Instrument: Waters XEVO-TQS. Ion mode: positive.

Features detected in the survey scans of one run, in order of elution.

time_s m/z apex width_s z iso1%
837 162.289 1.3e6 19 - -
837 359.274 1.1e6 28 - -
841 395.506 1.9e6 57 - -
841 178.614 1.8e6 199 - -
841 162.033 1.2e6 104 - -
841 149.932 1.1e6 41 - -
841 337.252 1.1e6 16 - -
841 166.066 1.0e6 22 - -
844 358.761 1.4e6 85 - -
844 371.052 1.3e6 32 - -
847 200.125 1.4e6 98 - -
847 348.455 1.3e6 32 - -
847 161.649 1.0e6 38 - -
850 359.146 1.5e6 38 - -
850 164.978 1.2e6 57 - -
853 422.584 1.7e6 41 - -
853 423.224 1.6e6 38 - -
853 305.308 1.5e6 76 - -
853 305.372 1.5e6 73 - -
853 304.732 1.2e6 54 - -
853 359.082 1.1e6 85 - -
856 119.137 1.8e6 41 - -
856 162.161 1.3e6 92 - -
856 161.713 1.3e6 19 - -
856 465.921 1.3e6 47 - -
856 164.722 1.2e6 25 - -
856 179.382 1.2e6 16 - -
860 333.539 1.5e6 136 - -
860 358.890 1.4e6 114 - -
860 369.836 1.2e6 54 - -
860 371.116 1.1e6 54 - -
860 348.903 1.1e6 19 - -
860 98.266 1.0e6 41 - -
860 370.924 8.9e5 19 - -
863 359.786 1.6e6 89 - -
863 145.195 1.2e6 28 - -
863 161.969 1.1e6 66 - -
869 361.130 1.8e6 196 - -
869 97.881 1.5e6 25 - -
869 421.560 1.4e6 130 - -
